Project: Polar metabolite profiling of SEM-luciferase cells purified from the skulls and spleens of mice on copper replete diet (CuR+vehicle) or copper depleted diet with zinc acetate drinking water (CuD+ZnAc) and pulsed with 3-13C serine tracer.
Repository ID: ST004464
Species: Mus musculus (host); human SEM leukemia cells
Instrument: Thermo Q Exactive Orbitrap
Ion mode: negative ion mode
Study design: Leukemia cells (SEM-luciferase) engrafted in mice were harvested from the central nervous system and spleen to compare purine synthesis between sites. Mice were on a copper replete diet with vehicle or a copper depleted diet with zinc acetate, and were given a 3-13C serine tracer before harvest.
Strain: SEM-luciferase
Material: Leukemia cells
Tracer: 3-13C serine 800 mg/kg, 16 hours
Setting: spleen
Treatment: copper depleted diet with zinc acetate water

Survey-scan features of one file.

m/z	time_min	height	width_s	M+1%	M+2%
382.966	8.90	6.1e5	24	-	-
160.008	8.90	5.3e5	14	-	-
228.997	8.90	4.8e5	18	-	-
125.900	8.90	2.9e5	10	-	-
437.084	8.92	1.0e6	10	-	-
701.072	8.92	7.6e5	10	-	-
205.529	8.92	4.0e5	11	-	-
199.171	8.92	3.6e5	32	-	-
686.126	8.94	3.4e6	16	33	-
252.022	8.94	1.2e6	7	-	-
475.068	8.94	9.8e5	9	-	-
541.011	8.94	5.3e5	14	-	-
387.068	8.94	4.9e5	25	-	-
361.023	8.94	4.7e5	18	-	-
225.041	8.94	4.6e5	24	-	-
154.981	8.94	4.4e5	25	-	-
172.958	8.94	4.0e5	23	-	-
407.084	8.94	3.2e5	9	-	-
197.057	8.96	1.5e6	14	-	-
628.073	8.96	1.0e6	11	-	-
286.051	8.96	1.0e6	11	-	-
453.090	8.96	9.5e5	22	-	-
259.978	8.96	9.4e5	38	-	-
252.526	8.96	7.0e5	10	-	-
835.138	8.96	6.8e5	11	-	-
105.997	8.96	5.2e5	7	-	-
228.052	8.96	5.2e5	15	-	-
229.036	8.96	3.5e5	33	-	-
226.084	8.97	1.5e6	15	-	-
159.030	8.97	1.3e6	47	-	-
396.972	8.97	7.8e5	21	-	-
260.072	8.97	7.0e5	16	-	-
179.046	8.97	5.6e5	16	-	-
154.994	8.97	5.4e5	22	-	-
203.050	8.97	5.2e5	13	-	-
342.001	8.97	5.2e5	8	-	-
98.025	8.97	4.9e5	21	-	-
85.004	8.97	4.8e5	20	-	-
201.040	8.97	3.7e5	7	-	-
97.041	8.97	3.6e5	10	-	-
124.994	8.97	3.5e5	15	-	-
125.766	8.97	3.3e5	10	-	-
76.017	8.97	3.0e5	8	-	-
197.978	8.99	1.2e6	24	-	-
558.067	8.99	1.1e6	13	-	-
205.036	8.99	8.6e5	14	-	-
141.020	8.99	7.8e5	38	-	-
381.982	8.99	5.8e5	19	-	-
284.268	8.99	5.3e5	41	-	-
145.051	8.99	5.1e5	39	-	-
459.066	8.99	5.1e5	11	-	-
221.082	8.99	5.0e5	109	-	-
688.124	8.99	4.9e5	13	-	-
153.067	8.99	3.9e5	14	-	-
202.036	8.99	3.9e5	13	-	-
135.045	8.99	3.4e5	16	-	-
260.993	8.99	3.1e5	8	-	-
78.959	9.01	1.2e6	10	-	-
153.991	9.01	1.1e6	23	-	-
154.006	9.01	5.7e5	6	-	-
309.061	9.01	4.0e5	11	-	-
225.065	9.01	4.0e5	10	-	-
124.041	9.01	2.8e5	7	-	-
227.961	9.03	2.7e6	23	10	-
110.991	9.03	2.4e6	181	-	-
376.042	9.03	2.3e6	30	-	-
197.997	9.03	1.2e6	11	-	-
168.984	9.03	6.6e5	44	-	-
405.069	9.03	5.5e5	28	-	-
678.079	9.03	4.8e5	14	-	-
198.061	9.03	4.8e5	21	-	-
530.106	9.03	4.3e5	14	-	-
169.062	9.03	3.3e5	10	-	-
235.046	9.03	3.1e5	20	-	-
394.065	9.03	3.0e5	10	-	-
675.074	9.05	3.5e6	11	31	-
446.035	9.05	1.0e6	13	-	-
369.022	9.05	9.9e5	14	-	-
354.074	9.05	8.3e5	11	-	-
495.081	9.05	7.4e5	21	-	-
566.981	9.05	6.6e5	9	-	-
697.055	9.05	5.7e5	11	-	-
859.061	9.05	5.0e5	9	-	-
861.062	9.05	4.2e5	6	-	-
477.070	9.05	3.9e5	17	-	-
287.042	9.05	3.8e5	15	-	-
343.021	9.07	2.7e6	10	-	-
157.015	9.07	2.6e6	45	-	-
267.073	9.07	1.7e6	20	-	-
857.065	9.07	5.8e5	7	-	-
189.041	9.07	4.9e5	39	-	-
121.041	9.07	4.3e5	11	-	-
152.996	9.07	3.0e5	10	-	-
231.051	9.07	2.5e5	8	-	-
177.993	9.09	2.8e6	11	13	-
152.989	9.09	2.1e6	102	-	-
165.020	9.09	1.1e6	26	-	-
249.062	9.09	1.1e6	22	-	-
392.053	9.09	9.2e5	36	-	-
334.127	9.09	7.9e5	11	-	-
